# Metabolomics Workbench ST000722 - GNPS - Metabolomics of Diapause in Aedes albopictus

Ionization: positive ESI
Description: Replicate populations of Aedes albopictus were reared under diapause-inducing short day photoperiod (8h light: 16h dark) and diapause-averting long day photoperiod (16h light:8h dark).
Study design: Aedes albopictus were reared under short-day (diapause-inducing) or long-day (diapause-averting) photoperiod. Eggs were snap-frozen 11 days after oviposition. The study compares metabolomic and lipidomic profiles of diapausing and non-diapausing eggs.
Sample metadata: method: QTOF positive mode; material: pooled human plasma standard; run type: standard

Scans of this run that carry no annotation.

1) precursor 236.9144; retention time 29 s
mz[136.9400]=46,mz[138.9377]=100,mz[158.9987]=2,mz[176.8758]=10,mz[179.0738]=3,mz[191.0695]=2,mz[192.0783]=5,mz[193.0902]=4
mz[194.0946]=21,mz[236.9168]=35

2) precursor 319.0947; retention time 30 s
mz[94.9302]=4,mz[136.9399]=17,mz[138.9382]=18,mz[218.9416]=6,mz[220.9003]=4,mz[220.9418]=11,mz[234.9179]=4,mz[236.9145]=7
mz[274.9096]=6,mz[319.0992]=100

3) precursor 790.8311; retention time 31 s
mz[387.1692]=40,mz[387.1873]=40,mz[404.1988]=25,mz[404.2209]=22,mz[425.1237]=25,mz[425.1412]=23,mz[453.1700]=100,mz[610.8237]=25
mz[730.8776]=28,mz[790.8195]=23

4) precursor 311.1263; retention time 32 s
mz[114.8931]=10,mz[135.0811]=4,mz[209.1184]=17,mz[237.1047]=6,mz[251.1099]=5,mz[275.1945]=5,mz[293.2090]=32,mz[293.2312]=4
mz[294.1721]=6,mz[311.1280]=100

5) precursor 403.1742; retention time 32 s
mz[119.0495]=56,mz[265.1082]=23,mz[283.1169]=51,mz[305.1124]=11,mz[343.0709]=14,mz[385.1622]=10,mz[385.1765]=7,mz[385.2616]=5
mz[386.2568]=6,mz[403.1794]=100

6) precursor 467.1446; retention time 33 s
mz[369.1643]=3,mz[393.0876]=4,mz[394.0907]=10,mz[406.9591]=20,mz[407.1391]=3,mz[414.2983]=18,mz[432.3090]=7,mz[450.1504]=10
mz[450.3229]=13,mz[467.1489]=100

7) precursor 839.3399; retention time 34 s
mz[425.1365]=32,mz[453.1675]=100,mz[839.3413]=15

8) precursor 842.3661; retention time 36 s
mz[415.2078]=1,mz[425.1332]=5,mz[426.1378]=10,mz[427.1359]=29,mz[428.1411]=21,mz[428.2317]=1,mz[453.1642]=19,mz[454.1679]=40
mz[455.1676]=100,mz[456.1678]=86

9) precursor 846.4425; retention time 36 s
mz[119.0853]=11,mz[135.0795]=3,mz[281.1380]=7,mz[295.1161]=2,mz[397.1996]=2,mz[413.8960]=1,mz[415.2102]=100,mz[432.2370]=52
mz[846.4422]=24

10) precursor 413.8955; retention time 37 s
mz[88.1118]=64,mz[119.0817]=37,mz[119.0929]=28,mz[209.0803]=74,mz[263.1347]=56,mz[353.0283]=64,mz[354.0215]=64,mz[354.0487]=48
mz[379.2602]=100,mz[397.3113]=51

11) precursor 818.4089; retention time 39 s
mz[119.0852]=9,mz[135.0788]=3,mz[267.1222]=1,mz[281.1354]=5,mz[387.1808]=30,mz[404.2051]=12,mz[415.2100]=100,mz[432.2368]=57
mz[454.1733]=1,mz[818.4074]=41

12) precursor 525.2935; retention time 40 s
mz[111.0545]=3,mz[111.0915]=62,mz[415.2089]=9,mz[429.3416]=3,mz[465.1863]=3,mz[472.3614]=2,mz[489.3794]=5,mz[490.3323]=2
mz[490.3630]=10,mz[525.2919]=100

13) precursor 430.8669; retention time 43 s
mz[119.0853]=16,mz[133.0647]=100,mz[279.1248]=24,mz[297.1341]=95,mz[367.3034]=11,mz[395.2971]=43,mz[396.1892]=12,mz[413.3030]=27
mz[414.1993]=24,mz[415.2111]=30

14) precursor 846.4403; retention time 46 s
mz[119.0854]=8,mz[135.0801]=2,mz[281.1384]=6,mz[295.1183]=1,mz[397.2005]=2,mz[415.2110]=100,mz[432.2378]=37,mz[846.4434]=19

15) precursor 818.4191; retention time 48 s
mz[119.0854]=5,mz[135.0803]=1,mz[281.1382]=3,mz[331.1293]=11,mz[387.1922]=100,mz[404.2197]=25,mz[415.2102]=55,mz[432.2379]=19
mz[801.3942]=2,mz[818.4240]=45

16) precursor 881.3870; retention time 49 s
mz[453.1690]=17,mz[467.1830]=100,mz[881.3856]=23

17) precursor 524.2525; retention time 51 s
mz[331.1298]=11,mz[339.0353]=1,mz[377.0896]=5,mz[387.1923]=8,mz[395.1008]=19,mz[433.1534]=8,mz[451.1646]=100,mz[489.3571]=1
mz[507.2282]=7,mz[524.2558]=17

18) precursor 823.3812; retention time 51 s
mz[407.1811]=2,mz[408.1886]=5,mz[409.1755]=31,mz[437.1935]=100,mz[438.1958]=7,mz[439.1996]=4,mz[453.1697]=14,mz[454.1696]=6
mz[455.1685]=13,mz[823.3751]=82

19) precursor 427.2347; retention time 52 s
mz[59.0632]=17,mz[119.0884]=1,mz[391.3345]=2,mz[409.3289]=2,mz[410.3170]=3,mz[427.2354]=100

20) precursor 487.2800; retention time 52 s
mz[59.0620]=11,mz[88.1133]=4,mz[281.2498]=2,mz[299.2417]=1,mz[415.2132]=1,mz[434.3675]=2,mz[451.2105]=2,mz[469.3115]=1
mz[470.3953]=1,mz[487.2824]=100

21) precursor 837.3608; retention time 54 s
mz[421.2063]=2,mz[422.2057]=3,mz[422.2316]=3,mz[423.1553]=66,mz[423.2133]=3,mz[437.1895]=5,mz[438.1964]=5,mz[439.2001]=5
mz[453.1649]=100,mz[837.3732]=36

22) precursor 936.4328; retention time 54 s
mz[119.0865]=8,mz[281.1374]=7,mz[393.0848]=7,mz[415.2095]=100,mz[432.2408]=26,mz[449.1477]=57,mz[505.2164]=11,mz[521.3171]=5
mz[522.2409]=38,mz[936.4410]=69

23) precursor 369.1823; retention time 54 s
mz[83.0509]=11,mz[133.0643]=11,mz[145.0999]=5,mz[173.0958]=18,mz[175.0155]=9,mz[219.1017]=6,mz[227.0511]=5,mz[257.0564]=12
mz[313.1203]=100,mz[369.1835]=86

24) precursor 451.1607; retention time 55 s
mz[119.0845]=3,mz[175.0157]=5,mz[231.0831]=2,mz[331.1312]=12,mz[377.1006]=3,mz[387.1908]=5,mz[395.1006]=18,mz[433.1519]=2
mz[434.1817]=9,mz[451.1602]=100

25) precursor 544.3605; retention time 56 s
mz[88.1131]=15,mz[130.0959]=1,mz[184.0716]=2,mz[471.1216]=1,mz[484.1350]=1,mz[487.0949]=1,mz[488.1056]=5,mz[527.3867]=1
mz[542.6285]=1,mz[544.3566]=100

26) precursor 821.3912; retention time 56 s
mz[407.1823]=97,mz[419.1909]=1,mz[423.1520]=5,mz[435.8137]=1,mz[437.1898]=100,mz[453.1677]=30,mz[479.2433]=3,mz[543.1478]=1
mz[543.1674]=5,mz[821.3846]=64

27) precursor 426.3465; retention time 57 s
mz[89.0621]=6,mz[133.0845]=5,mz[283.1752]=22,mz[336.8715]=5,mz[373.2722]=5,mz[390.3469]=17,mz[391.2720]=8,mz[408.3536]=8
mz[409.3130]=59,mz[426.3462]=100

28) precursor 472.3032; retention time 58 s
mz[88.1135]=100,mz[133.0643]=19,mz[303.1527]=18,mz[401.3264]=19,mz[401.3377]=19,mz[419.3227]=27,mz[419.3504]=23,mz[427.2149]=20
mz[455.3070]=18,mz[455.3386]=52

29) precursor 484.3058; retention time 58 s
mz[88.1131]=33,mz[100.1113]=3,mz[317.2491]=3,mz[389.3417]=8,mz[403.3586]=25,mz[413.3420]=25,mz[431.3491]=46,mz[449.3607]=33
mz[467.3714]=36,mz[484.3045]=100

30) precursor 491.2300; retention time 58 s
mz[59.0633]=15,mz[323.2753]=3,mz[341.2480]=5,mz[387.2802]=3,mz[431.2737]=6,mz[437.3431]=3,mz[455.2909]=4,mz[455.3479]=8
mz[473.3617]=15,mz[491.2365]=100

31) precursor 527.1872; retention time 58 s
mz[59.0617]=2,mz[71.0623]=5,mz[453.1672]=2,mz[454.1610]=3,mz[467.1662]=2,mz[469.3290]=3,mz[471.1315]=100,mz[474.3662]=5
mz[491.3770]=5,mz[492.3781]=6

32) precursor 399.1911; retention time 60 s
mz[83.0499]=5,mz[119.0858]=17,mz[227.0473]=8,mz[279.1234]=4,mz[283.1059]=5,mz[287.0656]=16,mz[317.1172]=17,mz[338.9690]=8
mz[343.1315]=100,mz[399.1951]=68

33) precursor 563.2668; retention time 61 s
mz[59.0627]=9,mz[285.1612]=1,mz[459.1599]=1,mz[503.1651]=1,mz[503.2413]=1,mz[503.2855]=1,mz[503.3061]=2,mz[527.3118]=1
mz[527.4065]=1,mz[563.2693]=100

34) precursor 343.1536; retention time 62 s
mz[105.0332]=25,mz[163.0745]=100,mz[240.2287]=9,mz[241.9922]=6,mz[256.1656]=6,mz[283.1061]=9,mz[301.1428]=14,mz[302.1441]=65
mz[325.2705]=6,mz[326.2324]=5

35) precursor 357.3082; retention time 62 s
mz[59.0631]=100,mz[228.0503]=11,mz[255.9652]=10,mz[256.9651]=7,mz[284.1081]=13,mz[322.2904]=14,mz[339.2808]=7,mz[340.1699]=34
mz[340.3013]=9,mz[357.3096]=79

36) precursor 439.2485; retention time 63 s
mz[111.0423]=8,mz[119.0848]=100,mz[129.0528]=6,mz[133.0661]=14,mz[261.1106]=49,mz[305.1812]=18,mz[403.3282]=6,mz[421.3304]=12
mz[421.3659]=6,mz[439.2445]=94

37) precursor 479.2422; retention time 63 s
mz[339.2201]=1,mz[415.3339]=1,mz[419.1846]=32,mz[425.3525]=1,mz[443.3689]=3,mz[444.3029]=1,mz[462.2018]=1,mz[479.2387]=100

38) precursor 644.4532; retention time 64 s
mz[133.0871]=2,mz[212.2342]=2,mz[230.2465]=100,mz[346.0230]=2,mz[365.1277]=4,mz[366.1447]=8,mz[591.4542]=5,mz[609.4696]=6
mz[627.4849]=2,mz[644.4554]=84

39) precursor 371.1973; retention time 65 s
mz[59.0632]=57,mz[129.0596]=6,mz[175.0136]=7,mz[185.1321]=8,mz[259.1859]=5,mz[268.2620]=42,mz[315.1317]=17,mz[353.1985]=6
mz[354.2594]=8,mz[371.1956]=100

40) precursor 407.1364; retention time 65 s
mz[59.0614]=1,mz[87.0520]=1,mz[123.0829]=1,mz[129.0481]=1,mz[129.1021]=3,mz[301.1358]=3,mz[325.2209]=1,mz[347.0369]=1
mz[347.1425]=7,mz[407.1396]=100

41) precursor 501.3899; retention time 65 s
mz[59.0625]=14,mz[360.2548]=8,mz[360.2702]=8,mz[419.1903]=7,mz[430.3874]=7,mz[445.1552]=8,mz[465.3868]=9,mz[466.3701]=7
mz[483.2753]=7,mz[501.3881]=100

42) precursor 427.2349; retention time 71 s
mz[59.0635]=100,mz[88.1128]=9,mz[119.0873]=33,mz[133.0665]=26,mz[409.3474]=6

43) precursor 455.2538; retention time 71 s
mz[59.0625]=31,mz[119.0871]=2,mz[337.2064]=2,mz[391.3496]=3,mz[391.3683]=4,mz[395.3535]=5,mz[401.3430]=5,mz[419.3484]=4
mz[437.3736]=4,mz[455.2543]=100

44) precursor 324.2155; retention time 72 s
mz[149.0255]=33,mz[165.1158]=5,mz[205.0851]=5,mz[279.0942]=6,mz[279.1537]=5,mz[279.1691]=29,mz[289.1741]=10,mz[306.2633]=7
mz[307.2259]=19,mz[324.2165]=100

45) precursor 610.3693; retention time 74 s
mz[184.0728]=19,mz[451.1672]=4,mz[461.3644]=4,mz[552.3250]=3,mz[557.4434]=5,mz[557.4627]=3,mz[575.4578]=14,mz[575.4870]=7
mz[593.4735]=10,mz[610.3696]=100

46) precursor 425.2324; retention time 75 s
mz[85.0296]=16,mz[99.0465]=8,mz[133.0633]=100,mz[135.0819]=8,mz[141.0910]=11,mz[177.1295]=7,mz[187.1161]=13,mz[233.1136]=15
mz[291.1590]=77,mz[425.2314]=93

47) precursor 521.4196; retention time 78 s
mz[86.0975]=4,mz[104.1073]=14,mz[105.1107]=4,mz[124.9991]=6,mz[184.0726]=100,mz[185.0756]=34,mz[338.2775]=3,mz[444.2560]=2
mz[503.3323]=43,mz[519.6837]=4

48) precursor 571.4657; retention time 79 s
mz[184.0720]=100,mz[185.0769]=21,mz[186.0748]=11,mz[227.2003]=61,mz[228.2014]=47,mz[542.3273]=11,mz[553.3284]=34,mz[553.4008]=10
mz[554.3931]=56,mz[554.4382]=10

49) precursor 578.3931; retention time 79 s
mz[104.1068]=2,mz[184.0730]=14,mz[451.1664]=1,mz[502.3249]=7,mz[520.3384]=100,mz[578.3906]=17

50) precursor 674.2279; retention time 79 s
mz[133.0882]=3,mz[497.1378]=3,mz[511.1691]=4,mz[557.1273]=3,mz[614.1829]=44,mz[614.2861]=12,mz[616.1729]=100,mz[657.3228]=10
mz[657.4715]=7,mz[657.5101]=5

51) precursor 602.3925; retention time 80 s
mz[104.1077]=3,mz[184.0724]=10,mz[526.3298]=5,mz[544.3407]=100,mz[602.3916]=11

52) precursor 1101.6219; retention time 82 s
mz[499.2235]=1,mz[523.2227]=1,mz[558.2957]=10,mz[582.2947]=12,mz[1098.1268]=1,mz[1101.6298]=100

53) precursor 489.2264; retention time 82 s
mz[59.0628]=30,mz[119.0855]=6,mz[120.0905]=4,mz[392.3336]=7,mz[415.1971]=6,mz[416.2119]=26,mz[418.3594]=4,mz[431.1774]=6
mz[472.2771]=39,mz[489.2296]=100

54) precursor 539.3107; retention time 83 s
mz[104.1068]=6,mz[319.1948]=4,mz[337.2792]=3,mz[455.1891]=6,mz[502.3299]=11,mz[503.4108]=9,mz[504.4110]=5,mz[521.4203]=20
mz[522.4268]=3,mz[539.3117]=100

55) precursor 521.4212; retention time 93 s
mz[86.0967]=4,mz[104.1077]=23,mz[105.1105]=6,mz[125.0000]=6,mz[184.0737]=100,mz[185.0762]=31,mz[338.2794]=4,mz[503.3319]=59
mz[503.4085]=8,mz[521.4182]=8

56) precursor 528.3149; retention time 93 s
mz[59.0619]=5,mz[313.2636]=2,mz[356.2870]=4,mz[387.2911]=26,mz[469.2750]=2,mz[493.3888]=4,mz[510.2944]=13,mz[511.4021]=6
mz[526.6454]=2,mz[528.3088]=100

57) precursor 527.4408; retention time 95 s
mz[59.0628]=18,mz[104.1056]=9,mz[184.0716]=9,mz[468.2804]=11,mz[478.3416]=6,mz[492.3112]=5,mz[497.7805]=7,mz[502.3310]=8
mz[510.3213]=10,mz[527.4427]=100

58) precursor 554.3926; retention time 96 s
mz[104.1073]=2,mz[184.0733]=20,mz[478.3292]=8,mz[496.3403]=100,mz[554.3934]=14

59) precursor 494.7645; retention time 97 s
mz[104.1079]=24,mz[124.9982]=7,mz[166.0621]=16,mz[184.0714]=100,mz[305.2580]=5,mz[413.3352]=6,mz[476.2893]=20,mz[476.3925]=34
mz[477.3927]=54

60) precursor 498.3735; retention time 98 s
mz[86.0971]=5,mz[104.1070]=22,mz[105.1106]=8,mz[124.9993]=7,mz[184.0732]=100,mz[185.0760]=51,mz[186.0776]=38,mz[315.2808]=5
mz[480.3360]=65,mz[496.7629]=5
